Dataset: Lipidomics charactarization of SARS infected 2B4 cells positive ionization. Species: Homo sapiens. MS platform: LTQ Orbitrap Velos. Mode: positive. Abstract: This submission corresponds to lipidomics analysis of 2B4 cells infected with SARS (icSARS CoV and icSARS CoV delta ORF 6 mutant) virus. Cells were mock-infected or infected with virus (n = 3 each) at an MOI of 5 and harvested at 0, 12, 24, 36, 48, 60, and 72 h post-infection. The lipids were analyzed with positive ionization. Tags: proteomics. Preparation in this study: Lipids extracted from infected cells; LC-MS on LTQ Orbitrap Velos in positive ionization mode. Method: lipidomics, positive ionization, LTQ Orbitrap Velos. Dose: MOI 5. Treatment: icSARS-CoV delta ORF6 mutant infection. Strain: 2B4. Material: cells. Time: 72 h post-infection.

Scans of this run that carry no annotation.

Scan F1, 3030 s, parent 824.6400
184.004		10000,
184.972		1255,
186.011		296,
551.518		261,
625.559		283,
639.565		450,
682.613		300,
683.616		2230,
765.559		313,
807.558		397

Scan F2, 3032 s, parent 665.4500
552.387		481,
553.382		1026,
608.481		2612,
609.425		10000,
610.050		389

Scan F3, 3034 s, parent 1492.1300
605.614		390,
704.754		329,
706.623		228,
720.752		880,
732.595		2258,
734.701		630,
744.652		381,
746.047		811,
746.664		10000,
747.697		571,
748.661		240,
758.709		404,
760.002		298,
760.757		4717,
772.669		1274,
774.737		434,
786.730		457,
788.778		416,
789.741		323,
929.691		659,
943.689		260,
971.841		520,
972.871		562,
1433.251		729

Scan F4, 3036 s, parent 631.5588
135.057		754,
149.088		794,
163.087		690,
165.102		540,
177.108		492,
247.198		1585,
265.217		8439,
266.206		699,
275.277		2155,
291.236		459,
293.243		10000,
294.231		729,
321.261		1931,
331.366		586,
341.285		2896,
342.287		1308,
343.292		732,
345.306		479,
346.334		532,
347.281		641,
349.301		4457,
539.606		546,
557.526		4069,
558.607		537,
575.450		2270,
612.746		470,
613.600		1031,
614.560		632

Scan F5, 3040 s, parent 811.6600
184.024		10000,
184.938		584,
626.654		557,
627.566		534,
628.567		1061,
656.712		423,
751.571		3413,
752.579		6060,
753.660		511,
793.702		1986

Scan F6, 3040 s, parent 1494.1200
606.722		451,
706.603		2871,
720.690		1309,
721.726		537,
722.705		432,
732.694		3386,
733.601		1660,
734.617		8560,
735.638		459,
746.631		2974,
747.641		5103,
748.646		4124,
760.638		10000,
761.672		2795,
762.598		3103,
773.639		752,
774.642		2598,
775.719		413,
776.672		562,
788.662		3750,
789.759		592,
802.753		493,
917.585		591,
930.762		368,
943.844		1094,
971.865		354,
972.819		591,
1435.230		1339

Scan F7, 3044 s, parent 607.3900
265.237		793,
266.240		783,
267.241		374,
268.228		314,
495.299		864,
532.549		202,
551.348		10000,
552.026		442

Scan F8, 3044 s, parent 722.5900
184.072		10000,
185.075		2520,
186.076		1231

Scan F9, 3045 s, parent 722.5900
184.035		10000,
185.047		3088,
186.025		1333,
359.335		609,
364.248		2219,
579.610		290,
580.615		367,
581.577		2517,
663.493		1703,
704.582		457,
705.520		716

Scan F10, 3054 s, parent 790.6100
184.041		10000,
185.027		2517,
186.041		820,
406.386		524,
605.593		4763,
610.635		275,
649.572		859

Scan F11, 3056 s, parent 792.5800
184.011		8882,
184.995		739,
186.001		521,
378.356		336,
387.289		994,
406.308		2510,
415.321		214,
432.303		977,
552.351		241,
605.566		416,
606.626		580,
607.597		3035,
611.626		353,
637.569		479,
651.553		10000,
652.232		301,
733.561		772,
774.609		825

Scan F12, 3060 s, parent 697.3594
305.293		2050,
323.292		10000,
339.999		2455,
680.254		8804,
681.004		213

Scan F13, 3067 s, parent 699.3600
280.322		527,
281.329		266,
295.339		227,
307.381		234,
323.279		5698,
324.298		2102,
325.319		3184,
339.989		772,
341.054		790,
341.992		1365,
643.532		427,
680.968		482,
682.275		10000,
682.900		212

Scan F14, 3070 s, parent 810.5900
184.010		5933,
184.938		208,
625.569		1395,
627.553		1759,
630.688		229,
655.649		202,
669.608		522,
750.508		853,
751.576		10000,
752.593		724,
792.451		207,
793.518		215

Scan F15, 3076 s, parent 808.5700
183.984		10000,
185.139		255,
390.251		238,
391.254		385,
392.292		226,
418.333		231,
537.533		268,
623.579		409,
625.489		1360,
628.616		2341,
630.636		248,
639.546		564,
646.741		1097,
653.604		211,
667.605		1406,
748.696		535,
749.536		7109,
750.561		485,
790.598		740

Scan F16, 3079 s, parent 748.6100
184.043		10000,
185.029		2284,
186.019		900,
364.271		1636,
385.315		663,
605.599		576,
606.635		823,
607.619		6411,
730.545		355

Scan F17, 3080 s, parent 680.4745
184.009		1016,
185.118		347,
262.329		374,
283.277		448,
297.193		289,
309.293		314,
311.376		515,
324.276		277,
369.396		555,
495.475		478,
539.657		545,
567.390		262,
568.391		1415,
610.659		214,
623.560		1320,
624.427		10000,
625.350		308,
644.906		246,
662.576		5854,
663.512		3005,
671.824		465

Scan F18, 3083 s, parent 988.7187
309.306		914,
310.335		710,
311.367		852,
313.345		1188,
495.930		759,
504.440		727,
513.381		2235,
561.030		1295,
572.510		1138,
628.480		922,
646.717		6235,
658.843		1494,
664.606		1266,
672.421		1053,
689.284		2432,
696.463		684,
802.753		676,
808.696		836,
841.500		992,
897.673		779,
913.716		842,
933.754		1208,
952.755		711,
961.321		1005,
966.570		1475,
970.839		10000,
971.950		1245,
979.995		1340

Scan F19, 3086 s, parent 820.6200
184.017		10000,
185.041		224,
552.385		448,
635.596		308,
678.740		259,
679.623		2517,
760.562		300,
761.598		2112,
762.679		204,
777.606		237

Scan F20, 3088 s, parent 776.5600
184.038		2737,
185.024		354,
385.293		3774,
387.297		468,
390.288		1179,
392.301		10000,
392.946		421,
577.576		202,
591.608		995,
635.613		783,
733.579		1133,
758.603		1819

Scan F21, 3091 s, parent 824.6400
183.993		10000,
185.010		1040,
555.399		305,
639.662		249,
681.600		204,
682.634		455,
683.619		2615,
765.552		358

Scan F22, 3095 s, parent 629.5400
145.098		225,
161.102		229,
163.066		268,
175.169		288,
187.074		204,
189.086		238,
201.140		287,
203.144		318,
264.219		792,
265.276		425,
267.227		475,
269.193		318,
270.177		249,
271.191		836,
289.215		756,
327.154		404,
339.382		319,
341.262		10000,
342.273		4614,
343.281		2401,
345.251		2422,
346.290		217,
377.243		378,
395.371		235,
555.566		368,
573.449		803,
611.566		592,
612.598		388

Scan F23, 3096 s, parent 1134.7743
264.322		228,
630.674		4019,
648.652		796,
792.684		213,
810.600		253,
887.920		226,
954.864		1019,
972.796		1545,
1116.863		10000

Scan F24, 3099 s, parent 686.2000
91.057		3337,
149.044		8730,
151.040		1262,
167.054		2791,
221.082		5151,
222.083		1434,
223.076		1561,
225.041		6665,
226.041		1310,
227.037		2003,
239.093		3052,
281.049		1433,
285.007		5449,
286.007		1947,
287.004		3142,
299.059		2632,
301.056		1510,
326.982		1127,
341.014		4810,
342.015		2678,
343.013		5093,
355.066		2219,
356.067		1198,
357.064		1887,
359.025		9673,
360.025		5137,
361.022		10000,
402.978		1339

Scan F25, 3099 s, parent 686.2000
221.029		262,
340.986		914,
342.002		514,
342.993		1047,
355.062		1122,
356.056		720,
357.059		1439,
429.107		4417,
430.098		3484,
431.092		10000,
447.116		291

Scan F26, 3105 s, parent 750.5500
184.014		786,
185.068		299,
186.042		231,
266.330		299,
359.249		896,
361.271		1381,
364.254		10000,
365.263		701,
366.322		224,
387.298		4507,
390.261		5557,
392.275		3223,
607.651		269,
609.575		2269,
626.669		209,
707.554		539,
732.587		2944

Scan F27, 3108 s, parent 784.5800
184.039		10000,
185.045		323,
309.285		448,
599.583		285,
600.556		319,
601.580		457,
622.678		777,
629.604		241,
643.636		1995,
723.620		262,
724.594		3269,
725.573		3516

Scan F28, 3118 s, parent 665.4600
184.073		392,
327.228		635,
328.230		235,
439.200		463,
440.203		1562,
441.205		1588,
495.262		1398,
496.265		7212,
497.268		10000,
551.322		278,
552.328		2751,
553.331		6079,
608.390		355,
609.391		1992

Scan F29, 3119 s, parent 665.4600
552.391		521,
553.364		1232,
608.468		2266,
609.418		10000,
610.182		440

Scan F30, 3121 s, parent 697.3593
305.284		1670,
323.317		10000,
340.002		2318,
573.597		278,
641.484		1483,
680.239		9111,
680.964		226

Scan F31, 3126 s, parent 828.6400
184.021		10000,
185.015		368,
627.678		317,
628.580		439,
629.586		3579,
643.622		782,
666.682		4082,
687.582		362,
768.677		229,
769.606		699,
785.600		669,
810.701		459

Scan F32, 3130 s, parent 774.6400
184.027		10000,
185.016		1500,
186.018		417,
385.259		272,
390.263		783,
633.603		1350,
731.534		754

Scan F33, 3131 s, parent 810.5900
184.026		7471,
184.929		434,
625.544		2220,
627.566		1647,
648.687		573,
655.581		604,
669.651		1591,
750.589		1016,
751.570		10000,
752.587		795,
792.734		335,
793.555		355

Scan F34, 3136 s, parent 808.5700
184.002		10000,
185.030		219,
390.309		376,
391.311		285,
418.300		711,
419.301		1144,
420.341		683,
537.612		255,
623.512		423,
625.518		1711,
628.611		1055,
639.581		1320,
646.697		469,
654.686		227,
667.592		2462,
749.502		9956,
750.545		687,
790.686		791,
791.697		287

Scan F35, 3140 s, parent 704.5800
184.021		10000,
185.015		1304,
339.255		461,
340.253		748,
341.236		531,
364.243		1979,
365.243		2507,
366.225		1621,
392.299		329,
563.541		3020,
648.542		265,
686.581		2236

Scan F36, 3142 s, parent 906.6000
283.183		2018,
287.926		1333,
424.285		2414,
501.456		1670,
507.523		1271,
523.583		1609,
577.682		2051,
579.726		4137,
591.384		2329,
605.723		5330,
606.606		4102,
607.625		6802,
633.854		3201,
635.766		1785,
646.646		10000,
761.689		2387,
762.742		1526,
770.769		2194,
774.938		1350,
775.763		2587,
782.648		1775,
788.806		2595,
789.738		5536,
847.831		2527,
856.370		1962,
871.042		2809,
888.638		6561,
889.727		5276

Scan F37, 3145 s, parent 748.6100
184.015		10000,
184.998		2299,
186.020		799,
364.242		2861,
385.273		1091,
605.672		259,
606.621		458,
607.578		3137,
730.542		620

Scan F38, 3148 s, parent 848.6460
184.004		10000,
526.460		222,
549.633		306,
577.522		367,
663.630		865,
707.628		7769,
747.618		294,
788.569		858,
789.684		506,
830.594		238,
831.658		202

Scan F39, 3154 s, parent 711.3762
319.284		1743,
337.299		10000,
339.984		1913,
586.618		240,
655.479		732,
692.984		371,
694.286		7061

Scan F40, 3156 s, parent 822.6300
183.999		10000,
184.897		399,
549.530		208,
554.327		468,
637.645		262,
681.599		4995,
762.594		375,
763.562		1351

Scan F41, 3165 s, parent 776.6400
184.001		10000,
184.987		2634,
185.981		1070,
385.231		2146,
387.344		244,
390.229		773,
392.270		6079,
591.543		517,
635.566		303,
733.525		605,
758.575		1229

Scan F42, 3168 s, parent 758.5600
184.015		10000,
367.319		225,
368.282		409,
369.284		243,
390.247		966,
391.255		1580,
392.270		892,
418.291		320,
419.311		611,
420.310		456,
596.616		957,
617.596		1057,
740.620		620

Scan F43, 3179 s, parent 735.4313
184.008		8853,
185.002		2515,
186.002		760,
294.277		353,
321.988		2483,
323.009		595,
361.363		1077,
362.375		3450,
378.415		287,
379.377		3435,
380.368		10000,
589.692		586,
590.642		486,
595.602		344,
611.637		606,
612.566		866,
719.303		6533

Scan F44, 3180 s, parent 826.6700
184.027		4741,
184.993		934,
186.060		367,
627.567		10000,
641.622		621,
646.713		738,
664.705		304,
685.626		1566,
703.742		273,
725.536		267,
767.564		1040,
783.601		1958,
784.640		818,
808.737		4031

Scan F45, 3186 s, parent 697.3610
305.253		1873,
323.284		10000,
340.003		2460,
585.420		433,
641.487		4277,
678.485		251,
680.239		9434

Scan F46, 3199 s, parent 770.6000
184.024		10000,
185.057		317,
393.303		280,
504.370		497,
627.756		404,
628.621		450,
629.603		8291,
710.546		204,
711.567		6821,
712.583		230,
727.510		329,
752.659		369,
753.450		303

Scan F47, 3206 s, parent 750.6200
184.072		10000,
185.075		2449,
186.076		1010

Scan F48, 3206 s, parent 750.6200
184.023		10000,
184.998		2866,
186.016		1186,
361.271		430,
364.243		3225,
387.279		1439,
390.262		1580,
392.298		839,
609.580		558,
732.573		1016

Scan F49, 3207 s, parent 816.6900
183.999		10000,
184.994		2722,
186.004		1521,
631.579		1411,
757.536		641,
797.732		983,
798.722		2273

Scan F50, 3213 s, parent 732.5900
184.050		6206,
184.809		203,
339.302		1092,
340.296		1809,
341.291		1047,
364.255		340,
365.270		415,
366.267		247,
392.312		4688,
393.323		7998,
394.327		4915,
591.635		10000,
714.628		2433

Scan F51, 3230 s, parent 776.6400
184.029		10000,
185.021		2668,
186.021		853,
385.267		607,
390.270		231,
392.295		1675,
652.655		1721,
758.576		339
